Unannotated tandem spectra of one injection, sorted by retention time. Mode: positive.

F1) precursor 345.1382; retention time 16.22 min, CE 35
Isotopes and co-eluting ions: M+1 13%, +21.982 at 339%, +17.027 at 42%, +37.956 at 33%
336.387, 57
328.137, 34
327.108, 103
325.194, 20
313.049, 72
287.141, 41
285.193, 38
187.953, 23
183.023, 1000
164.987, 46
162.912, 43
153.806, 25
146.859, 49

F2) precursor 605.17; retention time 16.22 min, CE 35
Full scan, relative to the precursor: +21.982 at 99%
587.203, 1000
585.591, 125
584.882, 101
569.258, 68
561.292, 151
558.594, 122
545.275, 495
531.466, 87
530.477, 64
529.398, 632
524.332, 563
507.125, 764
500.341, 413
499.577, 316
490.381, 154
471.084, 259
463.152, 56
454.168, 252
442.809, 390
437.022, 71
429.223, 423
424.928, 261
422.953, 440
418.204, 101
344.838, 639
261.228, 754
243.011, 245
206.993, 85

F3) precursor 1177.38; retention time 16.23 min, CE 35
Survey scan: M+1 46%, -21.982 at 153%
1016.317, 30
1015.389, 1000
996.355, 36
995.462, 456
853.339, 285
834.627, 22
833.380, 267
691.312, 121
671.233, 162
529.361, 28
509.339, 68

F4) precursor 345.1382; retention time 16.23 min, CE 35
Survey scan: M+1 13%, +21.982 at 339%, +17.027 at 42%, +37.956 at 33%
329.012, 149
328.012, 563
304.941, 89
287.284, 194
269.884, 78
235.044, 959
213.008, 103
183.966, 658
175.182, 219
133.976, 1000

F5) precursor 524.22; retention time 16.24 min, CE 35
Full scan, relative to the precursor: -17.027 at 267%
507.099, 1000
488.056, 269
425.915, 98
361.821, 496
343.763, 625
309.194, 113
236.869, 290

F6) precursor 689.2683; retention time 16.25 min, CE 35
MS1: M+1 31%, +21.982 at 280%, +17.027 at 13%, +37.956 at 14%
616.886, 75
528.238, 214
527.138, 1000
508.975, 537
365.320, 264
348.286, 476
347.226, 87
305.301, 164

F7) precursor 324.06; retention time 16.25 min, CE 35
268.147, 1000
212.008, 24
111.970, 59

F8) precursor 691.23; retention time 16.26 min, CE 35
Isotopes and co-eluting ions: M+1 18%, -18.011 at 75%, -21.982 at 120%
530.411, 130
529.283, 1000
510.162, 54
509.300, 473
367.069, 285
347.165, 64
346.301, 34

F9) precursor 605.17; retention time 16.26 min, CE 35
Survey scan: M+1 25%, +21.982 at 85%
588.551, 144
587.017, 379
569.176, 173
567.425, 189
562.304, 205
558.640, 301
545.243, 161
531.376, 182
529.288, 1000
523.998, 682
514.251, 398
506.865, 497
487.231, 288
472.435, 180
456.095, 704
445.660, 206
443.352, 453
431.137, 125
425.032, 229
423.084, 273
401.364, 161
399.184, 114
363.320, 557
362.157, 166
345.054, 396
260.974, 719
242.982, 249
182.942, 188

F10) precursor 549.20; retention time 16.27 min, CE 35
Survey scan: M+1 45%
531.393, 1000
513.346, 80
511.197, 167
503.450, 295
500.880, 277
469.013, 331
457.944, 158
443.204, 709
431.288, 331
418.313, 112
386.903, 262
381.468, 451
367.090, 949
351.062, 358

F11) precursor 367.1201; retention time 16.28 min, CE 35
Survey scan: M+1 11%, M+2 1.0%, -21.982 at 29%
350.195, 76
206.139, 387
205.044, 1000
191.996, 28
182.122, 23

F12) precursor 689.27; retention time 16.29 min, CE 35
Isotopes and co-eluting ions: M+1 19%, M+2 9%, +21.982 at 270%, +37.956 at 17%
671.920, 145
659.244, 74
652.749, 44
650.977, 34
629.235, 304
590.892, 84
571.197, 149
527.431, 1000
516.875, 218
510.249, 112
509.442, 504
507.092, 108
505.451, 36
467.348, 168
367.358, 99
349.332, 51
347.050, 43
285.020, 34

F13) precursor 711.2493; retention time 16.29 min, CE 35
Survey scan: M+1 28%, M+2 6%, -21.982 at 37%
676.269, 37
675.281, 133
649.618, 293
623.146, 187
614.151, 84
523.074, 177
368.098, 1000
367.182, 625
350.054, 613

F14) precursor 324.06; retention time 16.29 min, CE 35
268.159, 1000
212.055, 34
111.969, 31

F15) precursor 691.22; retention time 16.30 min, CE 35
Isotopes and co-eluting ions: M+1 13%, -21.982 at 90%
540.087, 22
530.290, 72
529.305, 1000
527.244, 22
510.409, 31
509.302, 307
367.233, 293
347.215, 102

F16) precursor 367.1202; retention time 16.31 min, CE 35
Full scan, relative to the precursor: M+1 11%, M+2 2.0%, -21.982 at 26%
350.017, 130
280.172, 22
206.037, 490
205.077, 1000
191.909, 21

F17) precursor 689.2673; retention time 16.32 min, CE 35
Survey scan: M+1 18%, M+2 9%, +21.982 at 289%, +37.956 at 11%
672.502, 29
652.876, 163
651.594, 43
630.512, 90
629.444, 137
598.992, 86
569.568, 73
554.059, 52
542.936, 56
528.507, 81
527.393, 1000
509.149, 186
458.967, 83
428.092, 40
407.268, 60
345.933, 88

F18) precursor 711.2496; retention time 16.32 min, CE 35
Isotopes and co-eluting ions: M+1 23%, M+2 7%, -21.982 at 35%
694.697, 30
694.020, 81
674.162, 47
667.643, 60
630.048, 81
530.357, 23
460.069, 39
368.198, 1000
350.110, 238
349.149, 42

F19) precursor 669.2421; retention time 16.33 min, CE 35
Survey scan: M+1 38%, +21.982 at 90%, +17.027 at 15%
657.422, 104
651.125, 715
650.150, 42
632.997, 245
631.489, 137
627.247, 143
623.009, 310
611.207, 141
605.502, 106
599.713, 74
579.033, 141
571.057, 669
554.101, 336
529.201, 420
518.128, 356
506.888, 349
500.198, 151
487.024, 51
420.497, 132
346.174, 42
344.813, 169
325.146, 1000
323.964, 469

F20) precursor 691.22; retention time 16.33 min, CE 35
673.483, 85
655.464, 26
632.133, 87
530.546, 28
529.329, 1000
510.832, 51
509.379, 403
367.144, 425
346.936, 169

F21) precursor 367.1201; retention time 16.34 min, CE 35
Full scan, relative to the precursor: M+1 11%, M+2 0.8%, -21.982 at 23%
350.100, 92
206.057, 635
205.002, 1000
192.001, 41

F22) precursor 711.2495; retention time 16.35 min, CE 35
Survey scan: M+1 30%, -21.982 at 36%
694.076, 36
675.237, 28
658.308, 46
633.878, 54
614.236, 53
602.052, 56
597.665, 30
565.106, 124
519.016, 202
466.017, 26
368.212, 921
367.240, 1000
350.181, 320
286.247, 44

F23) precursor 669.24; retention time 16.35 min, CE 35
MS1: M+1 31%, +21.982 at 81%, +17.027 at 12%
652.113, 1000
651.069, 929
602.297, 374
570.653, 696
551.270, 814
529.615, 935
513.284, 626
346.206, 772
344.897, 562
325.005, 773
324.122, 691
218.171, 393

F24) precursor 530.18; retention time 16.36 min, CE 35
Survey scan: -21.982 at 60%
513.402, 22
511.861, 55
369.225, 33
368.121, 300
367.156, 1000
348.161, 140
347.187, 281
205.057, 94

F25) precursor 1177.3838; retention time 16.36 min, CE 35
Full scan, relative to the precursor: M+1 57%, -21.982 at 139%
1030.871, 22
1015.534, 1000
1014.769, 158
996.233, 32
995.336, 368
853.348, 321
852.355, 37
833.281, 279
815.536, 43
691.397, 138
672.544, 34
671.345, 106
529.167, 65
347.288, 51

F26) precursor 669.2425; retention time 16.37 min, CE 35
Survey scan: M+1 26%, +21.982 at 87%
633.410, 650
630.926, 1000
574.320, 362
571.362, 706
551.218, 454
529.659, 300
507.121, 520
367.297, 193
331.212, 594
323.855, 327

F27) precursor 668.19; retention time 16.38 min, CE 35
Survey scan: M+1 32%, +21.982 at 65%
493.926, 293
441.857, 445
330.182, 364
324.036, 1000

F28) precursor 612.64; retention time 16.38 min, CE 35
563.190, 655
521.266, 416
501.129, 1000
481.054, 227
431.303, 327
418.139, 349
369.282, 299
368.359, 181
316.341, 211

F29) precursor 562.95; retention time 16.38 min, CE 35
546.518, 107
545.024, 259
544.339, 240
527.203, 309
502.989, 225
473.518, 116
455.022, 367
433.015, 193
430.207, 46
416.006, 58
409.954, 282
409.237, 107
401.231, 99
400.207, 258
388.950, 166
383.090, 49
380.950, 1000
371.094, 46
367.240, 397
365.352, 85
350.133, 127
344.971, 79
344.083, 58
343.224, 72
320.237, 62
305.953, 37
285.251, 165

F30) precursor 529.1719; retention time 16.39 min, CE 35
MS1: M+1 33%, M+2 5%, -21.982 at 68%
481.082, 21
369.256, 39
368.307, 381
367.206, 1000
348.288, 96
347.171, 270
205.061, 50

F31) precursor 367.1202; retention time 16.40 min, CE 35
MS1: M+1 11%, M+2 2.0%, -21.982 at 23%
205.020, 1000

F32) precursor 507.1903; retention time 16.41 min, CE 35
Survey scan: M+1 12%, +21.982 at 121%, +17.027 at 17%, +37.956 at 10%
498.757, 38
497.988, 31
486.979, 59
471.238, 26
427.485, 25
425.482, 55
394.766, 30
389.423, 60
388.738, 71
373.348, 29
371.319, 30
367.208, 1000
358.380, 40
350.048, 45
344.872, 350
325.371, 44
324.729, 57
300.967, 22
288.182, 23
239.167, 29
182.990, 277

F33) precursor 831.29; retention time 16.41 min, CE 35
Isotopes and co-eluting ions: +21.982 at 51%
795.061, 734
654.702, 318
618.873, 112
529.538, 375
487.221, 529
367.351, 1000

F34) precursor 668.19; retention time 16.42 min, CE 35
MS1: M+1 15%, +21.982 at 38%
658.237, 34
649.959, 34
631.710, 26
630.222, 86
623.009, 172
614.559, 164
608.830, 104
604.376, 43
570.128, 34
546.520, 52
530.424, 97
430.171, 142
425.107, 24
342.133, 73
330.078, 234
324.088, 1000
323.116, 59

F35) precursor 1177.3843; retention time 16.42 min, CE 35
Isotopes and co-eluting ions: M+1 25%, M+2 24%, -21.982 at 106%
1116.460, 23
1016.070, 47
1015.313, 1000
995.462, 391
853.485, 516
852.841, 55
835.523, 24
833.447, 313
691.361, 193
671.323, 91
529.595, 30
509.407, 24
351.408, 23

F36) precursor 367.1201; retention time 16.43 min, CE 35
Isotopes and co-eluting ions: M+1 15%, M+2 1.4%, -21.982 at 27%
205.002, 1000

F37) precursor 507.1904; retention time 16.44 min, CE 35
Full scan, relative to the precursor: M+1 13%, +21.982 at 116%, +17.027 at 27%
489.080, 54
467.074, 57
452.483, 113
419.412, 71
413.968, 34
389.009, 65
378.319, 73
367.250, 1000
361.022, 81
344.868, 416
325.095, 60
183.066, 519
147.111, 50

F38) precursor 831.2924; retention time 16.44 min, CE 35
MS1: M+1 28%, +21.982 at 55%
812.185, 75
795.262, 49
792.800, 152
691.575, 78
690.388, 123
660.381, 59
487.177, 1000
369.296, 67

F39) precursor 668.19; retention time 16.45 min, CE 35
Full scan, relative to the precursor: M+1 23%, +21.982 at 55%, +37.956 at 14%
650.391, 398
632.376, 179
550.030, 557
530.395, 39
528.430, 67
520.192, 75
492.007, 59
476.547, 58
323.986, 1000
323.124, 546
287.075, 86

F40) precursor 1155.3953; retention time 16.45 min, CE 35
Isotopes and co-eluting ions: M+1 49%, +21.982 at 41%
1057.161, 909
1054.391, 1000
369.925, 319

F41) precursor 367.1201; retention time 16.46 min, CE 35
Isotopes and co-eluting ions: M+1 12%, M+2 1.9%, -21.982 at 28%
204.956, 1000

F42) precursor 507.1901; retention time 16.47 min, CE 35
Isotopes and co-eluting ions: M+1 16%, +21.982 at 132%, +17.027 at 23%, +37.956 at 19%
470.903, 27
458.272, 98
446.969, 27
389.089, 108
367.201, 1000
345.129, 398
331.203, 29
325.034, 82
324.324, 24
303.063, 23
182.931, 115

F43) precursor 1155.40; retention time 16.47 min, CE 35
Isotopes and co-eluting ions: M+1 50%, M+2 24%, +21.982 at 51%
437.735, 1000

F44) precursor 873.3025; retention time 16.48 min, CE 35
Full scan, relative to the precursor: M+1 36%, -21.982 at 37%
629.134, 583
528.747, 583
495.880, 1000

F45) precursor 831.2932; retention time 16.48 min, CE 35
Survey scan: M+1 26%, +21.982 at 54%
794.985, 94
745.762, 79
655.204, 93
587.029, 78
529.234, 67
487.005, 1000
453.673, 69

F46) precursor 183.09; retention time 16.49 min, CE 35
165.012, 1000
146.847, 477
141.852, 45
128.948, 93

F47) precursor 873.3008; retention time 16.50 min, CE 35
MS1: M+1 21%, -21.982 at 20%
843.538, 265
828.546, 1000
711.338, 381
528.847, 179
514.621, 286
486.286, 86

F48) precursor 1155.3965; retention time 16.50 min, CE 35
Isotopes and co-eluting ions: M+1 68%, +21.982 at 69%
1039.040, 1000
900.108, 378
810.798, 347
751.133, 598
529.590, 824
400.998, 158

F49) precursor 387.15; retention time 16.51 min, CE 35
369.254, 212
361.236, 151
351.242, 156
341.207, 42
326.930, 64
316.278, 43
315.236, 91
297.185, 133
289.064, 103
279.965, 55
279.090, 111
267.110, 24
254.064, 28
250.925, 40
226.858, 28
211.267, 41
205.012, 1000

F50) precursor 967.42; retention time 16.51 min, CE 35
800.474, 1000

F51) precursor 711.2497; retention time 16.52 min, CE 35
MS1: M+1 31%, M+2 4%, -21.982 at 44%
367.154, 1000
311.944, 35

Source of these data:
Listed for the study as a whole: food metagenome, blank sample
Mass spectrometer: LTQ-FT (Thermo Fisher Scientific)
This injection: organism: food metagenome; food: Pork hum
Dataset: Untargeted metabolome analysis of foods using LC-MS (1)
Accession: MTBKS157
